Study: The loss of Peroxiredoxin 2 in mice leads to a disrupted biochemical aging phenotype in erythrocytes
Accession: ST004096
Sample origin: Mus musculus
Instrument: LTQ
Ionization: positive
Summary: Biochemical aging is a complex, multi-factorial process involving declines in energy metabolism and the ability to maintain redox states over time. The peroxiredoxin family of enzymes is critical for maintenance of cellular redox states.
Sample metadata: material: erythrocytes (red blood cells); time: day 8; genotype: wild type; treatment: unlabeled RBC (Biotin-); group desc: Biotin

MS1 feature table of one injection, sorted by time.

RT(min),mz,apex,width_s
6.30,317.8,2.2e4,4
6.30,322.4,2.0e4,4
6.30,258.1,2.0e4,12
6.30,571.1,1.1e4,2
6.30,444.1,9.9e3,2
6.30,572.2,9.7e3,3
6.31,203.0,6.9e4,21
6.31,130.2,5.2e4,3
6.31,330.1,3.6e4,7
6.31,232.1,2.6e4,13
6.31,578.0,2.1e4,2
6.31,335.2,2.1e4,9
6.31,275.1,1.6e4,22
6.31,502.3,1.3e4,4
6.32,202.0,7.5e4,15
6.32,229.1,5.2e4,8
6.32,192.0,3.8e4,10
6.32,188.1,3.5e4,9
6.32,385.4,3.3e4,9
6.32,230.1,2.9e4,6
6.32,418.3,2.6e4,3
6.32,285.1,2.5e4,17
6.32,100.2,2.4e4,26
6.32,390.5,2.2e4,6
6.32,292.1,2.1e4,10
6.32,290.1,1.9e4,4
6.32,319.9,1.9e4,4
6.32,158.2,1.9e4,29
6.32,344.0,1.3e4,3
6.32,245.1,3.4e4,14
6.32,288.1,2.3e4,11
6.32,274.1,2.2e4,12
6.32,244.1,2.1e4,13
6.32,253.1,2.1e4,19
6.32,439.2,1.8e4,4
6.32,663.3,1.1e4,2
6.33,184.1,7.0e4,17
6.33,246.1,6.4e4,6
6.33,224.0,5.0e4,31
6.33,325.4,4.5e4,11
6.33,353.6,4.2e4,2
6.33,336.1,3.5e4,2
6.33,257.1,3.3e4,12
6.33,268.2,3.2e4,12
6.33,220.1,3.2e4,18
6.33,231.1,3.2e4,4
6.33,190.1,3.2e4,9
6.33,402.4,3.1e4,13
6.33,269.1,2.9e4,16
6.33,300.1,2.8e4,15
6.33,367.3,2.7e4,10
6.33,216.1,2.5e4,6
6.33,228.2,2.4e4,10
6.33,259.1,2.2e4,5
6.33,341.0,2.1e4,6
6.33,441.0,1.9e4,2
6.33,291.1,1.7e4,7
6.33,249.1,1.4e4,14
6.34,223.1,4.9e4,30
6.34,287.1,2.7e4,13
6.34,247.2,1.9e4,10
6.34,140.2,1.8e4,12
6.34,238.1,1.5e4,16
6.34,339.0,1.5e4,10
6.34,303.1,1.5e4,6
6.34,357.9,9.9e3,4
6.34,171.2,6.7e4,13
6.34,134.2,3.0e4,17
6.34,296.0,2.8e4,24
6.34,286.1,2.4e4,15
6.34,240.1,2.3e4,16
6.34,160.2,2.1e4,9
6.34,349.1,1.5e4,9
6.34,350.1,1.1e4,2
6.34,345.0,1.1e4,6
6.35,237.1,2.1e4,18
6.35,803.8,1.7e4,5
6.35,348.1,1.3e4,4
6.35,209.2,5.2e4,17
6.35,278.3,4.7e4,7
6.35,363.8,3.8e4,3
6.35,211.0,3.8e4,27
6.35,340.2,3.4e4,6
6.35,251.1,3.1e4,13
6.35,295.0,3.1e4,19
6.35,146.2,2.8e4,8
6.35,289.1,2.5e4,10
6.35,264.1,1.8e4,13
6.35,810.9,1.5e4,4
6.35,415.9,1.4e4,6
6.35,462.6,1.0e4,4
6.36,468.9,2.0e4,8
6.36,365.0,1.7e4,7
6.36,423.0,1.6e4,4
6.36,333.1,1.5e4,4
6.36,414.8,1.4e4,4
6.37,336.3,5.6e4,5
6.37,297.1,3.5e4,19
6.37,241.1,2.4e4,15
6.37,318.0,2.4e4,3
6.37,482.8,2.3e4,14
6.37,418.3,1.3e4,3
6.37,372.4,1.3e4,6
6.37,378.5,1.0e4,2
6.38,255.1,3.3e4,19
6.38,281.1,2.6e4,14
6.38,415.3,2.1e4,3
6.38,265.1,2.0e4,12
6.38,416.6,1.4e4,4
6.38,496.3,1.3e4,6
6.38,592.9,1.0e4,4
6.38,114.2,5.0e4,34
6.38,193.2,4.6e4,15
6.38,526.2,4.5e4,11
6.38,256.2,3.2e4,10
6.38,313.0,3.2e4,8
6.38,299.0,3.2e4,15
6.38,222.0,2.6e4,16
6.38,315.1,2.1e4,7
6.38,142.2,1.6e4,12
6.38,444.1,1.0e4,4
6.38,430.9,1.0e4,2
6.39,194.0,8.2e4,21
6.39,136.2,7.0e4,15
6.39,123.1,7.0e4,8
6.39,170.1,4.6e4,22
6.39,183.1,4.5e4,39
6.39,309.0,2.7e4,17
6.39,133.1,2.5e4,34
6.39,252.1,2.3e4,5
6.39,233.1,2.3e4,16
6.39,316.1,1.7e4,9
6.39,126.2,1.6e4,8
6.39,404.3,1.4e4,3
6.39,479.8,1.3e4,4
6.39,485.1,1.0e4,2
6.39,350.0,9.7e3,6
6.40,239.2,2.9e4,13
6.40,159.1,2.7e4,39
6.40,276.9,1.5e4,2
6.40,305.1,1.2e4,6
6.40,527.2,2.7e4,3
6.41,186.1,7.4e4,28
6.41,215.1,2.5e4,25
6.41,124.2,6.5e4,30
6.41,806.5,3.1e4,2
6.41,804.3,2.5e4,4
6.41,312.0,2.1e4,8
6.42,262.0,2.2e4,15
6.42,254.0,2.1e4,13
6.43,162.1,3.2e4,18
6.43,301.8,1.8e4,4
6.44,411.0,6.5e4,4
6.45,362.9,1.1e4,3
6.46,368.7,2.5e4,3
6.46,419.9,1.0e4,2
6.47,143.2,3.5e4,42
6.47,410.3,3.1e4,4
6.47,353.0,1.0e4,8
6.47,342.9,1.0e4,4
6.49,409.3,2.5e4,3
6.49,803.7,1.5e4,6
6.49,306.2,1.0e4,5
6.50,806.5,2.6e4,4
6.50,540.1,1.4e4,6
6.50,125.2,1.4e4,39
6.50,429.2,1.0e4,4
6.50,606.9,1.7e4,13
6.52,259.8,4.5e4,17
6.53,156.2,1.5e4,24
6.54,411.4,5.3e4,6
6.54,377.9,1.1e4,3
6.56,410.9,4.3e4,6
6.56,804.3,2.4e4,5
6.56,410.0,2.1e4,6
6.56,409.1,1.7e4,4
6.56,115.2,4.0e4,13
6.56,138.2,3.1e4,25
6.56,120.2,3.1e4,4
6.56,118.2,1.8e4,32
6.56,122.2,1.7e4,17
6.56,293.0,1.1e4,4
6.58,807.1,1.2e4,7
6.59,804.6,2.4e4,3
6.59,266.1,1.0e4,4
6.60,311.9,1.1e4,7
6.61,806.1,2.3e4,7
6.62,117.1,2.3e4,20
6.63,409.6,1.4e4,4
6.63,410.3,2.4e4,5
6.66,116.2,3.4e4,4
6.68,368.7,1.2e4,2
6.68,339.1,9.7e3,8
6.69,195.2,6.5e4,16
6.69,106.2,1.8e4,10
6.70,209.2,3.3e4,12
6.71,409.8,1.3e4,6
6.71,408.9,1.3e4,6
6.73,329.9,1.6e4,7
6.73,336.9,2.8e4,6
